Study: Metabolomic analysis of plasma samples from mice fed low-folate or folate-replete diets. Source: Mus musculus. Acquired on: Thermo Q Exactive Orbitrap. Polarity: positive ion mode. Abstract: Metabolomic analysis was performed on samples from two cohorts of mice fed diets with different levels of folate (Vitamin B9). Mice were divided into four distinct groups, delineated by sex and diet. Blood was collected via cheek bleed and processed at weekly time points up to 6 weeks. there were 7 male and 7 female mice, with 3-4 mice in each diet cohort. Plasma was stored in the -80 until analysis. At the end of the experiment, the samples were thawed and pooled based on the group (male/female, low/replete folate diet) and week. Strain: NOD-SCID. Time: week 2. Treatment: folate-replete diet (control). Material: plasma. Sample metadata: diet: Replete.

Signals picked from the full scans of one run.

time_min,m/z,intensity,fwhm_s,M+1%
6.18,137.046,5.9e7,18,-
6.18,135.102,7.5e6,28,-
6.18,307.044,3.5e6,16,11
6.18,559.150,1.7e6,12,26
6.18,118.082,1.7e6,12,-
6.18,118.090,1.3e6,19,-
6.18,118.120,1.1e6,16,-
6.20,789.617,1.1e6,110,-
6.22,118.086,2.5e8,14,0
6.22,119.090,1.5e7,14,2
6.22,269.088,7.9e6,18,12
6.24,198.087,3.2e6,15,10
6.26,109.063,1.2e6,5,-
6.28,134.035,1.3e6,5,-
6.30,473.178,2.6e6,12,26
6.32,141.066,5.0e6,5,-
6.32,248.149,3.8e6,18,13
6.34,104.053,1.1e7,5,5
6.34,130.086,1.1e6,33,-
6.38,123.055,3.4e6,8,-
6.38,896.112,1.1e6,18,-
6.40,150.058,7.6e7,16,6
6.40,133.032,3.6e7,15,6
6.40,156.072,2.9e7,16,-
6.40,138.049,1.3e7,18,-
6.40,104.053,1.1e7,8,-
6.40,86.096,6.8e6,12,-
6.40,159.092,5.1e6,16,9
6.40,109.063,3.7e6,10,-
6.40,132.081,3.2e6,18,10
6.40,102.055,1.8e6,19,-
6.42,188.071,1.8e8,16,11
6.42,205.097,8.8e7,18,13
6.42,146.060,9.8e6,18,9
6.42,227.079,5.5e6,16,-
6.42,170.060,2.4e6,16,13
6.42,158.068,1.3e6,14,-
6.42,155.069,1.3e6,16,-
6.42,243.053,1.2e6,18,-
6.44,141.066,7.0e6,12,6
6.44,118.065,4.3e6,10,12
6.46,144.081,4.7e6,18,11
6.46,164.092,2.3e6,15,6
6.46,188.063,1.2e6,18,-
6.48,409.187,1.8e6,15,-
6.57,104.053,3.6e6,7,-
6.61,146.980,2.6e6,167,6
6.61,231.170,1.7e6,21,16
6.61,235.913,1.1e6,45,-
6.63,125.071,2.0e6,28,-
6.69,189.087,1.2e6,15,-
6.71,144.982,5.9e6,74,-
6.71,112.051,4.4e6,14,6
6.71,138.055,1.9e6,13,-
6.71,233.915,1.2e6,60,-
6.75,244.093,2.2e6,14,10
6.75,140.054,2.0e6,5,-
6.77,121.040,1.5e6,5,-
6.81,118.086,3.3e6,12,-
6.81,305.134,2.1e6,16,-
6.81,149.023,1.6e6,449,-
6.81,204.134,1.1e6,16,-
6.81,878.104,1.1e6,13,-
6.83,616.175,2.0e6,66,-
6.89,139.050,8.8e7,13,6
6.89,171.113,3.8e6,135,-
6.89,121.040,2.9e6,11,6
6.89,130.086,1.5e6,6,-
6.95,871.133,1.1e6,33,-
6.99,148.097,3.0e6,13,7
6.99,267.059,1.2e6,13,10
7.01,104.071,8.2e6,12,4
7.01,157.061,4.6e6,7,6
7.05,870.846,1.9e6,26,-
7.05,870.560,1.9e6,34,11
7.05,870.989,1.3e6,28,-
7.05,870.417,1.2e6,15,34
7.07,72.081,1.2e7,5,-
7.11,130.086,9.2e6,14,6
7.11,870.703,2.2e6,21,-
7.12,295.129,1.5e6,17,18
7.12,768.907,1.1e6,50,-
7.16,261.144,4.5e6,20,15
7.18,72.081,3.7e7,7,5
7.18,240.109,1.3e6,14,10
7.20,118.086,1.3e8,8,0
7.22,170.092,1.6e7,15,9
7.22,124.100,1.0e7,14,-
7.22,119.090,7.6e6,13,2
7.22,124.087,4.0e6,26,7
7.24,77.091,5.1e6,13,-
7.24,927.240,1.3e6,26,-
7.28,72.081,3.3e7,7,-
7.28,927.573,1.1e6,13,-
7.34,927.351,1.4e6,28,-
7.36,152.057,2.7e6,13,-
7.36,284.099,1.5e6,13,-
7.36,892.717,1.2e6,19,41
7.36,927.462,1.2e6,33,-
7.38,122.084,2.2e7,5,-
